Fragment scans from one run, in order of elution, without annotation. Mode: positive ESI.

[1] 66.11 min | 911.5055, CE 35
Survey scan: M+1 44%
strong (>30%): 893.6096 867.2736 858.7214 845.4173
medium (5-30%): 859.7452 791.2669 745.8981 725.0007 702.6205 614.8293 594.6007 552.3864 498.2939

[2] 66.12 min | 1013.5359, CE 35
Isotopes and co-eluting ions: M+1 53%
strong (>30%): 996.6230 995.9221 825.2015 735.7632 655.7181 537.9919
medium (5-30%): 936.8466 817.2581

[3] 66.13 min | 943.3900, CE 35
strong (>30%): 899.6962 811.5700 797.1910 740.6924 306.2314 249.0298
medium (5-30%): 762.6883

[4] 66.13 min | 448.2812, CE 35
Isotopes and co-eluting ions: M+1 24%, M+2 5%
strong (>30%): 331.1612 313.1776 303.2265
medium (5-30%): 430.3544 317.1686 283.1227 265.1980 156.1373
weak (<5%): 429.6879 299.1222 289.0317 285.1005 254.9911

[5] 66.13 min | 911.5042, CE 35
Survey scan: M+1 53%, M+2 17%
strong (>30%): 897.6469 894.8145 893.2465 885.9836 857.6907 855.2321 782.0135 771.3547 757.1496 552.1478
medium (5-30%): 837.4655 834.3748 798.5981 791.8922 665.2225 334.1246

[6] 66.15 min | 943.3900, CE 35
strong (>30%): 910.0598 851.1957 797.1328 683.5004 635.2399 630.7922 599.4283 520.4679 423.3964
medium (5-30%): 926.4384 924.6615 911.8038 899.8607 730.4644 726.5355 647.8637 537.6202 535.5365 518.3523 473.3790 439.5079 413.3319

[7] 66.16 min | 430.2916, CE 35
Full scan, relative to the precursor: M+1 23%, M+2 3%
strong (>30%): 412.2395 384.2830 313.2046 287.2215
weak (<5%): 394.1041 224.0389

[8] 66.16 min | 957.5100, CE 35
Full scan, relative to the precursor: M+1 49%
strong (>30%): 811.0485 713.1624 627.7275 453.3726
medium (5-30%): 528.6101

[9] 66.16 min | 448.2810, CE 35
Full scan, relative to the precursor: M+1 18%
strong (>30%): 331.1724 313.1982 303.2173
medium (5-30%): 430.3736 317.1197 283.1870 255.1487 156.0855
weak (<5%): 429.6667 299.2126 289.1231 285.0526 265.2225

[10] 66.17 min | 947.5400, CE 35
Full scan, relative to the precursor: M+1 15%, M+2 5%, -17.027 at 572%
strong (>30%): 936.1167 930.2607 929.4994 914.7894 882.7094 880.2354 874.5162 873.6951 861.4533 847.5034 718.8273 701.5108
medium (5-30%): 928.4982 856.9153 856.1174 830.6843 786.8459 782.2278 603.4583 595.4106 563.7126 269.2857

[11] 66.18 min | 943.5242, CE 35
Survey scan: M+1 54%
strong (>30%): 894.0655 790.6469 644.4317
medium (5-30%): 927.1143 883.6608 819.4699 747.3981 693.5291 618.9316 606.3676 494.1249 441.4645

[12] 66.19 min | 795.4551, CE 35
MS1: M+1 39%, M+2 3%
strong (>30%): 597.4793 439.4673
medium (5-30%): 772.0291 767.8608 702.4850 636.4158 615.0386 578.8254 565.2139 558.2614 557.2469 421.3548
weak (<5%): 776.6999 762.2772 750.1520 724.5107 579.4911 539.0964 422.2062 403.3238 381.3629 363.3555

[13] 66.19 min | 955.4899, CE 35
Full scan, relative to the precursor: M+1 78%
strong (>30%): 883.2522 826.7138 614.4335 597.4224 551.3259
medium (5-30%): 895.9481 825.2192 795.5084 751.7053 700.5595 695.8438 630.4622 615.5453 593.5630 582.6040 566.3940 364.2003 354.7215 293.2530

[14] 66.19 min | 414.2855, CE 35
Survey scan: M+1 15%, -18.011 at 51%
strong (>30%): 396.2708 378.2278
medium (5-30%): 360.3318 283.0963 266.2285 255.2086
weak (<5%): 295.1913 286.2670 277.3194 269.2068 156.1326

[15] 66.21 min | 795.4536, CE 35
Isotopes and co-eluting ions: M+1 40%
strong (>30%): 597.4517 439.3535 421.4203
medium (5-30%): 614.9634 579.3685 557.3235
weak (<5%): 656.5087 578.7291 543.5008

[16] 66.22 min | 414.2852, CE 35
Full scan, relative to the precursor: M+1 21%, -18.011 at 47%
strong (>30%): 396.2799 378.2341
medium (5-30%): 360.3386 283.1531 266.1168 255.1243
weak (<5%): 404.9634 295.3062 286.1019 265.0881 156.0836

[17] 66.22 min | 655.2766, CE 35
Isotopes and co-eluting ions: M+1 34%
strong (>30%): 637.3917 597.4420 596.4412
medium (5-30%): 638.4214 595.3791 583.3979 582.3913 523.3284
weak (<5%): 581.5153 578.4236 577.2779 565.3592 538.4288 524.3611

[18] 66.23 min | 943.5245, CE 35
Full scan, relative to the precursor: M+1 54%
strong (>30%): 925.6121 915.6102 913.8350 901.3495 855.6555 800.0889 787.5533 525.1829
medium (5-30%): 909.5539 907.3531 906.6110 875.0782 826.3485 812.5858 797.0609 654.1143 616.9507 609.3450 599.4444 581.8008 499.9089 378.9082

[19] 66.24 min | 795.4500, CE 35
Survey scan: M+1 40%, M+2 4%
strong (>30%): 597.4388 439.4530 421.3189
medium (5-30%): 776.7246 760.5043 654.9511 615.2977 596.7307 579.2499 557.2535 363.1660
weak (<5%): 690.5640 630.1218 569.4362 551.6399 447.4604 401.2935 381.2662 366.3853 345.0006 339.2795 271.2794

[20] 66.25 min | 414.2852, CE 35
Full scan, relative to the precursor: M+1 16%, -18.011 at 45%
strong (>30%): 396.2651 378.2328
medium (5-30%): 283.1472 266.2311 255.0222
weak (<5%): 360.3207 297.1983 286.1993 277.3246 269.2862 156.1226

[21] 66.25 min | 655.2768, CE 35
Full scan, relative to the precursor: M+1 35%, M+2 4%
strong (>30%): 637.3697 597.4135 596.4019
medium (5-30%): 638.4351 595.5336 583.4293 582.4113 523.3828
weak (<5%): 640.4302 578.3935 577.3920 538.4102 537.3821 524.4229

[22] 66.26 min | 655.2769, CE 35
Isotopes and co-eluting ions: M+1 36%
strong (>30%): 637.4236 597.4213 596.4092
medium (5-30%): 638.5108 595.4294 583.3965 582.3790 523.3322
weak (<5%): 578.4202 577.4208 537.4117 524.3792

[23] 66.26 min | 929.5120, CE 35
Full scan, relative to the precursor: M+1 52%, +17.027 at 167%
strong (>30%): 839.2554 806.6721 760.1386 744.3979 719.1946 617.1208 599.3723 447.2134 248.2925
medium (5-30%): 911.4466 904.4747 893.9162 858.4799 840.4262 697.5455 635.1233 618.7188 499.4167 445.5327

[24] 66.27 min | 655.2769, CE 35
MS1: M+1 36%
strong (>30%): 637.3937 597.4312 596.3948
medium (5-30%): 639.4114 638.4152 598.4056 595.3908 584.4908 583.3812 582.4388 524.3144
weak (<5%): 579.4118 578.3912 577.4395 566.4847 538.2643 525.5423 523.3365

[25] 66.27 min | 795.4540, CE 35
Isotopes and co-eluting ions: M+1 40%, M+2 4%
strong (>30%): 598.3538 440.4451 439.4099
medium (5-30%): 787.1299 778.4001 772.3286 750.6401 733.5712 725.4496 708.9332 639.6328 616.2051 615.0099 597.4996 580.5953 533.3550 422.2642 421.2512 404.4207
weak (<5%): 476.3881 424.3160 271.1956

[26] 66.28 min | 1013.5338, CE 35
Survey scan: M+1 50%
strong (>30%): 968.2483 941.0055 892.0088
medium (5-30%): 996.8186 915.5868 876.8439 840.4061 712.4344 624.2488 578.6836 499.6062

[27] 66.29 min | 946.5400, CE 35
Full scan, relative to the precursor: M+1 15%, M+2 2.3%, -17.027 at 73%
strong (>30%): 928.3481 892.2405 889.1815 794.5123 702.3869
medium (5-30%): 886.9230 871.3362 815.6291 804.8178 800.2918 740.5180 695.3719 680.7869 668.2427 626.0832 613.4277 610.4949 600.4197 562.3965 554.9732 521.1196 469.3867

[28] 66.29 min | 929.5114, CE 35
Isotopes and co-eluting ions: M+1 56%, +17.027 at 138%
strong (>30%): 910.6974 871.9404 871.0543 799.5303 797.5750 672.7198 670.4406 651.2014 581.5546 441.3668 300.1694
medium (5-30%): 911.4888 866.5229 828.3839 796.4750 724.6381 634.8031 631.9962 621.4231 499.4043 455.3163 321.3015

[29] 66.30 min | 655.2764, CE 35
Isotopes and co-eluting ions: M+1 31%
strong (>30%): 638.4052 637.3967 597.3898 596.4233
medium (5-30%): 639.4634 598.3934 595.5099 584.4572 583.4092 582.3372 524.3808
weak (<5%): 578.4539 577.3262 565.4458 538.4808 523.3892

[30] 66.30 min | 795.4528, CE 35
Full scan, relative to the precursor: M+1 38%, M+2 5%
strong (>30%): 778.3196 749.9831 616.1962 598.4031 597.1403 440.3206 439.4824
medium (5-30%): 784.1518 777.4422 775.7239 760.3913 734.6729 714.9525 696.9627 673.8477 614.9637 580.3508 579.5342 558.4617 451.0904 422.3770 421.4207

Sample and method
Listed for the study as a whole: food metagenome, blank sample
Instrument: LTQ-FT (Thermo Fisher Scientific)
Run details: organism: food metagenome; food: Natto
Study: Untargeted metabolome analysis of foods using LC-MS (1)
Accession: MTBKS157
